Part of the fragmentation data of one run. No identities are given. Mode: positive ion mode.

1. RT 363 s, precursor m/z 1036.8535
367.3565 [69]
340.3284 [212]
339.3252 [868]
312.2971 [226]
311.2938 [999]
283.2625 [100]
98.9845 [99]

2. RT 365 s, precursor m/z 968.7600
968.7615 [45]
313.3003 [101]
312.2972 [186]
311.2938 [209]
284.2661 [191]
283.2627 [997]
256.2349 [166]
255.2315 [999]
227.2003 [82]
117.0911 [57]
87.0445 [87]

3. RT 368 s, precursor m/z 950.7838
950.7867 [53]
325.3098 [102]
312.2973 [214]
311.2940 [999]
298.2817 [190]
297.2784 [915]
283.2629 [147]

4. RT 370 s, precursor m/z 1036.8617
1036.8616 [45]
367.3565 [63]
340.3286 [211]
339.3253 [858]
312.2972 [210]
311.2940 [999]
283.2625 [101]
98.9846 [118]

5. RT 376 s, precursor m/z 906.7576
340.3285 [55]
339.3253 [66]
325.3096 [64]
312.2972 [222]
311.2939 [999]
298.2817 [156]
297.2783 [800]
283.2626 [100]

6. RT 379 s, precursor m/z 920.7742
312.2973 [287]
311.2940 [999]
284.2662 [112]
283.2628 [316]

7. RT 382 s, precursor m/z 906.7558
906.7608 [49]
339.3253 [47]
325.3097 [79]
312.2973 [226]
311.2940 [999]
298.2817 [194]
297.2784 [905]
283.2629 [100]

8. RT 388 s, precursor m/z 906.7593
906.7592 [58]
340.3288 [48]
339.3254 [54]
325.3096 [90]
312.2972 [255]
311.2939 [999]
298.2817 [203]
297.2784 [918]
283.2627 [129]

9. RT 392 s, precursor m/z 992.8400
340.3287 [207]
339.3253 [856]
312.2974 [225]
311.2939 [999]
303.2289 [54]
283.2621 [59]

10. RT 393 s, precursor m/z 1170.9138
325.3102 [65]
312.2973 [184]
311.2939 [999]
298.2816 [178]
297.2783 [887]
283.2625 [81]
89.0600 [49]

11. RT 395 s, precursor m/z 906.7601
906.7631 [105]
340.3284 [104]
339.3251 [122]
325.3090 [74]
312.2972 [321]
311.2938 [999]
298.2813 [138]
297.2783 [665]
284.2657 [61]
283.2628 [292]

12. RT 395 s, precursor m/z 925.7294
925.7300 [999]
642.4741 [10]
641.4578 [23]
314.3088 [11]
313.3004 [29]
312.2973 [39]
311.2943 [24]
283.2667 [7]
117.0927 [9]

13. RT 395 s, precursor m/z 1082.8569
1082.8632 [46]
312.2973 [215]
311.2939 [962]
298.2816 [196]
297.2783 [999]
283.2637 [54]

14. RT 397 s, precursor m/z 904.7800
367.3564 [49]
340.3285 [145]
339.3252 [543]
312.2970 [200]
311.2939 [999]
297.2782 [137]
283.2626 [170]

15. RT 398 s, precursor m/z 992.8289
992.8293 [44]
340.3285 [205]
339.3252 [836]
312.2972 [206]
311.2939 [999]
283.2629 [59]

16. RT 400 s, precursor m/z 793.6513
793.6516 [999]
509.3901 [9]
311.2984 [6]
283.2625 [11]
264.2734 [11]
255.2357 [9]
130.1604 [6]
117.0926 [10]
101.0612 [17]

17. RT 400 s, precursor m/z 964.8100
312.2971 [218]
311.2938 [999]
297.2781 [156]
283.2625 [162]
269.2469 [88]

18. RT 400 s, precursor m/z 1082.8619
312.2973 [234]
311.2938 [999]
298.2816 [196]
297.2783 [993]
283.2628 [71]

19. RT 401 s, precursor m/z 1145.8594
1145.8606 [999]
862.5832 [17]
861.5858 [31]
314.3031 [23]
313.2999 [56]
312.2974 [103]
311.2937 [74]
87.0446 [23]
81.0709 [5]

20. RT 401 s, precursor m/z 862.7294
325.3094 [71]
312.2972 [182]
311.2939 [999]
298.2815 [180]
297.2782 [815]
283.2624 [88]

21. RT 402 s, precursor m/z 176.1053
176.1056 [628]
161.0818 [69]
153.0896 [57]
136.0853 [88]
135.0791 [999]
134.0713 [471]
108.0685 [71]
95.0608 [190]
94.0530 [136]
93.0452 [71]
82.0531 [268]

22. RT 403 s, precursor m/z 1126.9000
340.3287 [75]
339.3255 [107]
325.3096 [53]
312.2973 [211]
311.2939 [999]
298.2817 [141]
297.2784 [726]
283.2628 [65]
89.0602 [41]

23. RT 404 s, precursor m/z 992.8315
992.8314 [43]
367.3566 [42]
340.3288 [208]
339.3254 [828]
312.2974 [205]
311.2940 [999]
295.2629 [97]
283.2629 [68]

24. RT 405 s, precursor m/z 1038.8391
312.2973 [216]
311.2939 [987]
298.2816 [196]
297.2784 [999]
283.2625 [57]

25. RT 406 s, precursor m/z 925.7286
925.7298 [999]
642.4656 [10]
641.4595 [27]
314.3029 [8]
313.3003 [19]
312.2975 [30]
311.2936 [35]
284.2656 [6]
283.2630 [13]
89.0603 [6]

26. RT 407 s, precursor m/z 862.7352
862.7350 [43]
325.3097 [81]
312.2973 [205]
311.2940 [999]
298.2816 [195]
297.2784 [908]
283.2628 [118]

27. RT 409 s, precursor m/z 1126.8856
340.3288 [50]
339.3253 [70]
325.3095 [85]
312.2973 [220]
311.2940 [999]
298.2819 [179]
297.2784 [906]
283.2628 [97]

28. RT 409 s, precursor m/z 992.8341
992.8300 [54]
367.3567 [57]
340.3286 [199]
339.3254 [852]
312.2974 [213]
311.2940 [999]
295.2627 [98]
283.2629 [81]

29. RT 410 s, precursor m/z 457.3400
457.3416 [999]
289.1578 [70]
289.1275 [15]
101.9682 [12]
89.0611 [13]

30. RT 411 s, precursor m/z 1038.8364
1038.8383 [51]
312.2972 [206]
311.2939 [999]
298.2817 [205]
297.2784 [978]
283.2628 [53]

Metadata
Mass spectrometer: Q Exactive
Run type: blank
Project: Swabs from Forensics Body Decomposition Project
